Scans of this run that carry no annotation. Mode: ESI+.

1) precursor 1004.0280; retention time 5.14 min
mass:84.9573; height:12.5 | mass:175.1103; height:13.5 | mass:235.9467; height:12.8 | mass:237.1096; height:16.9 | mass:247.0144; height:18.9 | mass:252.8401; height:17.6 | mass:355.8855; height:16.9 | mass:427.0447; height:18.9 | mass:432.9783; height:13.5 | mass:554.0452; height:14.2 | mass:734.7595; height:17.2 | mass:828.8506; height:12.8 | mass:943.9937; height:100.0 | mass:944.9838; height:21.6

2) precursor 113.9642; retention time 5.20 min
mass:99.9704; height:100.0 | mass:113.9618; height:81.1

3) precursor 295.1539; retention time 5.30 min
mass:254.0959; height:23.1 | mass:255.2344; height:14.9 | mass:293.2110; height:8.7 | mass:295.1554; height:100.0

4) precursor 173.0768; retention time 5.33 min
mass:128.0732; height:27.7 | mass:131.9342; height:22.9 | mass:149.9401; height:17.8 | mass:150.0598; height:26.4 | mass:173.0776; height:100.0

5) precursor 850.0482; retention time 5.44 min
mass:227.9241; height:7.8 | mass:245.9466; height:7.7 | mass:319.9265; height:7.2 | mass:437.1932; height:7.3 | mass:543.9644; height:8.5 | mass:563.9838; height:8.1 | mass:655.9584; height:9.3 | mass:675.9863; height:19.6 | mass:676.9787; height:12.9 | mass:695.9969; height:8.8 | mass:807.9998; height:100.0 | mass:808.9911; height:16.9 | mass:809.0477; height:15.1 | mass:850.0372; height:44.8

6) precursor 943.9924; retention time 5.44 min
mass:265.1492; height:10.1 | mass:348.8174; height:10.5 | mass:353.7924; height:11.4 | mass:417.9063; height:8.5 | mass:436.1307; height:13.0 | mass:443.2869; height:6.0 | mass:473.6697; height:7.0 | mass:522.8050; height:5.2 | mass:541.1472; height:6.4 | mass:594.1945; height:8.1 | mass:706.7244; height:8.7 | mass:882.9256; height:9.5 | mass:902.1170; height:7.0 | mass:943.9891; height:100.0

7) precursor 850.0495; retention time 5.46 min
mass:247.0082; height:6.7 | mass:248.9251; height:6.7 | mass:267.1510; height:5.0 | mass:295.2043; height:4.9 | mass:430.9562; height:5.4 | mass:543.9583; height:5.5 | mass:583.9616; height:7.4 | mass:675.9910; height:8.8 | mass:676.0291; height:5.3 | mass:695.9772; height:5.3 | mass:808.0023; height:100.0 | mass:808.3304; height:5.2 | mass:809.0198; height:22.3 | mass:850.0443; height:31.3

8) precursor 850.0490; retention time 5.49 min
mass:86.0913; height:5.7 | mass:236.9653; height:8.9 | mass:238.9522; height:6.5 | mass:256.9709; height:6.4 | mass:297.9312; height:6.4 | mass:299.9317; height:7.7 | mass:339.9392; height:6.3 | mass:451.9566; height:7.4 | mass:523.9432; height:6.1 | mass:675.9849; height:22.2 | mass:695.9845; height:7.5 | mass:807.9965; height:100.0 | mass:808.9991; height:26.1 | mass:850.0539; height:42.9

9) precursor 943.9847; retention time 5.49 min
mass:140.1233; height:2.6 | mass:166.0646; height:10.7 | mass:305.1384; height:6.1 | mass:365.8433; height:6.8 | mass:534.3102; height:7.8 | mass:616.1468; height:4.1 | mass:621.8241; height:4.6 | mass:658.8557; height:5.9 | mass:674.9937; height:5.7 | mass:722.1961; height:4.2 | mass:760.8100; height:6.3 | mass:836.9937; height:3.6 | mass:905.4593; height:5.3 | mass:943.9868; height:100.0

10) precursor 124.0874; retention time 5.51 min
mass:123.0809; height:11.6 | mass:123.9656; height:8.2 | mass:124.0876; height:100.0

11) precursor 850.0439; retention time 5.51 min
mass:298.9161; height:6.5 | mass:317.9451; height:7.7 | mass:319.9340; height:14.1 | mass:505.0825; height:5.8 | mass:543.9570; height:11.8 | mass:561.2347; height:6.4 | mass:563.9762; height:11.7 | mass:675.9774; height:13.4 | mass:787.9438; height:6.0 | mass:807.9999; height:100.0 | mass:808.9927; height:15.8 | mass:810.0088; height:7.3 | mass:823.0965; height:6.1 | mass:850.0518; height:27.8

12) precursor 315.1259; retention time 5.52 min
mass:105.0331; height:13.8 | mass:149.0605; height:100.0 | mass:150.0656; height:26.2 | mass:167.1974; height:27.1 | mass:182.0897; height:28.1 | mass:200.8541; height:37.1 | mass:227.0387; height:19.5 | mass:256.9804; height:32.4 | mass:279.1902; height:14.3 | mass:299.0623; height:30.0 | mass:313.2416; height:37.1

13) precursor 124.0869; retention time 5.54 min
mass:95.0867; height:17.3 | mass:124.0864; height:100.0

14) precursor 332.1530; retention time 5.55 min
mass:112.0806; height:8.0 | mass:115.9865; height:22.8 | mass:137.0958; height:21.2 | mass:149.0620; height:100.0 | mass:165.1340; height:4.2 | mass:223.0609; height:24.8 | mass:224.0621; height:14.8 | mass:245.2158; height:16.1 | mass:253.0488; height:16.4 | mass:255.2617; height:5.1 | mass:321.2001; height:13.5

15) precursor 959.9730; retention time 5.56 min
mass:266.9963; height:22.0 | mass:299.9352; height:15.8 | mass:387.1513; height:19.5 | mass:438.2080; height:19.9 | mass:461.0002; height:20.3 | mass:470.9916; height:19.1 | mass:484.8362; height:24.1 | mass:563.2706; height:18.7 | mass:579.9378; height:22.8 | mass:581.9545; height:32.8 | mass:635.8206; height:14.5 | mass:688.2943; height:18.7 | mass:958.0015; height:40.7 | mass:959.9615; height:100.0

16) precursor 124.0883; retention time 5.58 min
mass:123.0815; height:8.6 | mass:124.0374; height:17.5 | mass:124.0869; height:100.0

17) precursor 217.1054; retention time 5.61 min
mass:189.1096; height:10.1 | mass:217.1017; height:100.0

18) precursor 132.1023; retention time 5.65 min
mass:86.0951; height:95.2 | mass:132.1018; height:100.0

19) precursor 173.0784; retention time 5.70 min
mass:90.9047; height:19.3 | mass:131.9316; height:28.4 | mass:131.9469; height:15.0 | mass:149.9364; height:21.1 | mass:167.9632; height:17.1 | mass:173.0812; height:100.0

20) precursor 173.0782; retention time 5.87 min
mass:97.0660; height:22.3 | mass:150.0136; height:23.2 | mass:155.0382; height:3.8 | mass:173.0779; height:100.0

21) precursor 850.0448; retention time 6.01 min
mass:154.9985; height:5.4 | mass:227.0080; height:6.0 | mass:227.9356; height:6.9 | mass:245.9499; height:6.7 | mass:299.9261; height:6.2 | mass:391.9501; height:5.9 | mass:452.9596; height:6.0 | mass:628.0049; height:5.3 | mass:655.9784; height:11.7 | mass:675.9891; height:22.2 | mass:807.7742; height:5.2 | mass:808.0029; height:100.0 | mass:809.0150; height:16.3 | mass:850.0473; height:37.7

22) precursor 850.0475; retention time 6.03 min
mass:220.1021; height:4.4 | mass:236.9070; height:4.9 | mass:337.9411; height:5.9 | mass:350.9666; height:4.9 | mass:431.1141; height:8.0 | mass:523.9530; height:8.5 | mass:543.9443; height:5.0 | mass:563.9543; height:5.2 | mass:581.9745; height:7.6 | mass:675.9730; height:8.8 | mass:808.0038; height:100.0 | mass:809.0082; height:13.6 | mass:809.1713; height:5.5 | mass:850.0488; height:36.7

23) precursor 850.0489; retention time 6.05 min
mass:175.9911; height:7.6 | mass:241.9496; height:8.9 | mass:248.9148; height:10.8 | mass:251.0381; height:9.8 | mass:299.9270; height:16.1 | mass:309.9854; height:8.6 | mass:319.9374; height:27.9 | mass:460.9781; height:6.8 | mass:543.9493; height:8.0 | mass:563.9855; height:8.9 | mass:675.9866; height:14.6 | mass:808.0007; height:100.0 | mass:808.9943; height:20.3 | mass:850.0472; height:38.2

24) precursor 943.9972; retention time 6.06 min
mass:254.8207; height:10.0 | mass:259.1148; height:5.3 | mass:261.0510; height:4.3 | mass:264.1367; height:6.4 | mass:265.0411; height:7.9 | mass:416.9344; height:3.6 | mass:494.9333; height:4.0 | mass:505.0780; height:7.1 | mass:603.0150; height:6.1 | mass:658.8781; height:5.2 | mass:775.5520; height:5.3 | mass:826.7056; height:6.4 | mass:907.0632; height:5.3 | mass:943.9925; height:100.0

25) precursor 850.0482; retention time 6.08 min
mass:183.1204; height:6.3 | mass:225.9426; height:8.8 | mass:235.9760; height:6.5 | mass:245.9390; height:14.6 | mass:337.1759; height:7.0 | mass:374.0883; height:6.6 | mass:403.9457; height:7.7 | mass:431.9379; height:11.5 | mass:543.9472; height:6.8 | mass:563.9542; height:6.1 | mass:675.9890; height:6.9 | mass:808.0004; height:100.0 | mass:809.0180; height:20.1 | mass:850.0439; height:49.6

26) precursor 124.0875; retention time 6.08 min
mass:123.0764; height:10.3 | mass:123.9655; height:10.3 | mass:124.0409; height:17.2 | mass:124.0859; height:100.0 | mass:124.1555; height:7.1

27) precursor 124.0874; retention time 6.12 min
mass:84.9597; height:11.2 | mass:124.0867; height:100.0

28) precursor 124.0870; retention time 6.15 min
mass:123.0878; height:32.7 | mass:123.9664; height:12.3 | mass:124.0389; height:22.5 | mass:124.0873; height:100.0

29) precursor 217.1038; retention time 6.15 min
mass:99.0424; height:22.7 | mass:115.0366; height:17.4 | mass:172.1662; height:17.0 | mass:217.1065; height:100.0

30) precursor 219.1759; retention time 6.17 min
mass:163.1073; height:19.5 | mass:173.0999; height:11.0 | mass:177.0081; height:31.2 | mass:183.1427; height:18.8 | mass:204.1499; height:7.5 | mass:219.1777; height:100.0

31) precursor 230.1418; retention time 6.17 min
mass:109.0935; height:100.0 | mass:167.0690; height:100.0

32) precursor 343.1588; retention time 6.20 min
mass:106.0356; height:12.3 | mass:163.0749; height:100.0 | mass:164.0784; height:34.4 | mass:209.0777; height:19.8 | mass:245.1265; height:42.9 | mass:279.8661; height:15.1 | mass:341.0634; height:26.0

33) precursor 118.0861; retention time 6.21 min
mass:90.9063; height:10.6 | mass:118.0860; height:100.0

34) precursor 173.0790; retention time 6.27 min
mass:97.0632; height:19.3 | mass:115.9590; height:20.3 | mass:149.9399; height:14.4 | mass:167.9522; height:20.3 | mass:173.0792; height:100.0

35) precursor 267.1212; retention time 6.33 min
mass:96.9211; height:100.0 | mass:209.0771; height:85.0 | mass:209.1822; height:78.4 | mass:227.9946; height:65.0

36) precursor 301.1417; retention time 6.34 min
mass:123.1166; height:3.8 | mass:183.1363; height:3.4 | mass:192.1841; height:5.5 | mass:258.2452; height:3.8 | mass:265.1108; height:2.7 | mass:267.1265; height:4.7 | mass:283.2690; height:5.0 | mass:299.2208; height:4.0 | mass:301.1442; height:100.0

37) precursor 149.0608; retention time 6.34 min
mass:149.0232; height:100.0 | mass:149.0602; height:40.9 | mass:149.0824; height:19.9

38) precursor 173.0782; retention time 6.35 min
mass:131.9326; height:31.2 | mass:168.9485; height:30.5 | mass:173.0789; height:100.0

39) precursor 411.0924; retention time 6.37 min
mass:225.0544; height:10.8 | mass:393.2567; height:5.7 | mass:411.0972; height:100.0

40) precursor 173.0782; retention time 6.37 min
mass:149.9429; height:43.8 | mass:167.9478; height:22.9 | mass:173.0784; height:100.0

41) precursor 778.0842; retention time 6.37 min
mass:225.0136; height:17.4 | mass:249.1199; height:23.7 | mass:318.9213; height:17.4 | mass:341.1277; height:24.1 | mass:378.7051; height:20.6 | mass:445.0689; height:28.1 | mass:449.9602; height:19.8 | mass:464.2640; height:17.0 | mass:465.2469; height:19.8 | mass:561.9640; height:19.8 | mass:693.9941; height:100.0 | mass:694.0454; height:25.3 | mass:694.9981; height:26.5 | mass:778.0824; height:83.4

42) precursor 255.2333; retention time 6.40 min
mass:111.1183; height:56.9 | mass:125.0966; height:56.9 | mass:131.1058; height:51.7 | mass:135.1177; height:56.9 | mass:136.1209; height:50.9 | mass:139.1066; height:53.5 | mass:150.1403; height:100.0 | mass:163.1470; height:57.8 | mass:174.0761; height:60.4 | mass:195.2086; height:61.2 | mass:215.1952; height:44.8 | mass:230.9491; height:55.2 | mass:237.2210; height:50.0 | mass:255.2367; height:79.3

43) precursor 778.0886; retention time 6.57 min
mass:226.9116; height:23.6 | mass:232.8372; height:16.6 | mass:236.9541; height:24.6 | mass:297.9363; height:34.2 | mass:438.1810; height:24.1 | mass:445.1208; height:18.1 | mass:447.0223; height:34.7 | mass:464.1211; height:24.1 | mass:469.9593; height:22.1 | mass:539.1638; height:21.1 | mass:549.2802; height:16.1 | mass:561.9684; height:17.6 | mass:693.9813; height:100.0 | mass:736.0740; height:24.1

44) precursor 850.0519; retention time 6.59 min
mass:235.9749; height:5.8 | mass:245.9408; height:7.2 | mass:255.9899; height:6.1 | mass:297.9359; height:7.2 | mass:339.2120; height:8.2 | mass:359.9382; height:6.6 | mass:413.0643; height:5.8 | mass:438.9834; height:6.9 | mass:563.9611; height:11.4 | mass:675.9830; height:8.9 | mass:807.9990; height:100.0 | mass:808.1151; height:7.2 | mass:809.0123; height:40.5 | mass:850.0428; height:40.6

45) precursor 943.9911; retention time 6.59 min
mass:201.0470; height:14.6 | mass:299.1326; height:4.1 | mass:337.1061; height:7.2 | mass:347.2580; height:11.6 | mass:385.2392; height:11.1 | mass:433.1351; height:6.9 | mass:553.6353; height:9.8 | mass:731.3762; height:14.6 | mass:780.8872; height:11.3 | mass:805.0139; height:16.5 | mass:884.8931; height:7.7 | mass:927.0005; height:5.9 | mass:943.9935; height:100.0

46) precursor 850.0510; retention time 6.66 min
mass:228.9170; height:7.5 | mass:236.9559; height:6.7 | mass:238.9524; height:5.9 | mass:285.0933; height:7.3 | mass:300.9321; height:6.2 | mass:503.9698; height:6.5 | mass:543.9663; height:10.4 | mass:583.9633; height:11.9 | mass:655.9725; height:9.6 | mass:656.0278; height:8.7 | mass:675.9808; height:15.8 | mass:807.9952; height:100.0 | mass:809.0204; height:18.6 | mass:850.0457; height:45.2

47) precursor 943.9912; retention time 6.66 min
mass:207.0638; height:16.9 | mass:319.0774; height:11.2 | mass:332.7910; height:13.1 | mass:363.9910; height:11.2 | mass:530.0122; height:6.4 | mass:614.9612; height:5.2 | mass:622.3232; height:4.5 | mass:638.5612; height:8.6 | mass:936.6592; height:7.6 | mass:943.9992; height:100.0

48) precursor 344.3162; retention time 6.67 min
mass:106.0881; height:15.2 | mass:107.0884; height:21.6 | mass:163.0761; height:91.2 | mass:168.0156; height:15.5 | mass:179.1046; height:16.7 | mass:197.0615; height:15.2 | mass:240.2342; height:14.3 | mass:283.1084; height:20.4 | mass:283.2559; height:21.9 | mass:285.2739; height:15.5 | mass:309.9839; height:12.8 | mass:327.2498; height:10.6 | mass:342.2663; height:12.8 | mass:344.3116; height:100.0

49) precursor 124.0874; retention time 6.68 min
mass:124.0878; height:100.0

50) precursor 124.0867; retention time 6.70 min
mass:76.7144; height:1.9 | mass:124.0852; height:100.0

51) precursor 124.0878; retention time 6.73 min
mass:123.0780; height:8.4 | mass:124.0863; height:100.0

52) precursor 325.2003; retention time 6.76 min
mass:103.0834; height:11.0 | mass:177.1695; height:31.8 | mass:205.1173; height:17.7 | mass:212.1439; height:24.7 | mass:241.0259; height:29.8 | mass:265.2218; height:25.9 | mass:267.1123; height:16.9 | mass:267.2756; height:26.3 | mass:285.2766; height:17.7 | mass:286.2828; height:30.6 | mass:286.3069; height:15.7 | mass:301.0496; height:17.7 | mass:323.2246; height:16.5 | mass:325.2019; height:100.0

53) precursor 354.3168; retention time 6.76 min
mass:111.0615; height:32.9 | mass:113.0787; height:45.2 | mass:181.0866; height:32.3 | mass:249.1466; height:24.5 | mass:270.2308; height:50.3 | mass:271.9999; height:29.7 | mass:275.0927; height:44.5 | mass:291.2686; height:35.5 | mass:324.3275; height:54.8 | mass:331.2979; height:21.9 | mass:332.3008; height:40.0 | mass:333.1850; height:44.5 | mass:349.3170; height:31.0 | mass:354.3174; height:100.0

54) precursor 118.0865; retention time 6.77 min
mass:90.0566; height:17.1 | mass:118.0870; height:100.0

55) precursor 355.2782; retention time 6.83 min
mass:98.0659; height:7.8 | mass:100.0614; height:8.1 | mass:115.0585; height:7.0 | mass:117.0706; height:9.0 | mass:118.0738; height:10.7 | mass:121.0679; height:6.8 | mass:175.0363; height:8.5 | mass:315.2374; height:9.2 | mass:321.2418; height:7.0 | mass:331.3062; height:11.6 | mass:349.3217; height:8.1 | mass:353.1843; height:11.5 | mass:353.3741; height:7.8 | mass:355.2819; height:100.0

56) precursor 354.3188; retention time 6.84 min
mass:77.0054; height:21.6 | mass:97.1009; height:24.0 | mass:111.0645; height:27.9 | mass:147.0794; height:16.7 | mass:173.9541; height:20.2 | mass:245.2291; height:16.0 | mass:253.1093; height:26.1 | mass:280.9323; height:16.0 | mass:297.1960; height:18.5 | mass:308.1609; height:17.4 | mass:331.3000; height:67.6 | mass:332.3097; height:20.6 | mass:333.2984; height:17.8 | mass:354.3189; height:100.0

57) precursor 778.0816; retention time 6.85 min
mass:276.9668; height:25.3 | mass:277.9543; height:23.7 | mass:288.9339; height:13.7 | mass:317.9436; height:14.0 | mass:393.2402; height:17.3 | mass:416.9437; height:23.0 | mass:424.8429; height:18.3 | mass:479.9934; height:12.7 | mass:487.9680; height:13.3 | mass:517.2666; height:18.3 | mass:557.2944; height:16.7 | mass:647.5551; height:16.0 | mass:693.9972; height:100.0 | mass:723.3578; height:14.0

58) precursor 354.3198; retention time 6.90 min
mass:80.9485; height:29.1 | mass:124.0864; height:18.8 | mass:131.0851; height:28.0 | mass:219.2131; height:12.3 | mass:295.2962; height:27.2 | mass:306.8853; height:29.1 | mass:311.1839; height:19.9 | mass:313.2950; height:29.5 | mass:331.2719; height:20.3 | mass:331.3066; height:100.0 | mass:332.3125; height:70.9 | mass:333.2922; height:18.0 | mass:350.3097; height:20.3 | mass:352.1695; height:19.9

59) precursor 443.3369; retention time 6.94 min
mass:109.0951; height:9.5 | mass:123.0430; height:10.2 | mass:137.1287; height:7.3 | mass:210.0800; height:5.8 | mass:261.1296; height:3.5 | mass:267.1960; height:6.2 | mass:267.2369; height:7.5 | mass:311.1508; height:6.9 | mass:345.1371; height:9.7 | mass:378.8141; height:5.6 | mass:384.0396; height:4.5 | mass:400.2422; height:5.5 | mass:426.3097; height:6.6 | mass:443.3348; height:100.0

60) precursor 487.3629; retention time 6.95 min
mass:197.1301; height:9.2 | mass:197.2190; height:3.9 | mass:209.0763; height:7.9 | mass:221.1771; height:3.1 | mass:285.1765; height:7.1 | mass:343.1288; height:7.5 | mass:344.0609; height:12.6 | mass:407.2226; height:7.3 | mass:484.1950; height:7.9 | mass:484.9259; height:6.3 | mass:485.1943; height:8.3 | mass:485.3166; height:6.5 | mass:485.4102; height:9.6 | mass:487.3591; height:100.0

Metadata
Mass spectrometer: maXis
Run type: blank
Data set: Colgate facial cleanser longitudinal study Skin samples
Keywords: Facial cleanser, skin, temporal
Repository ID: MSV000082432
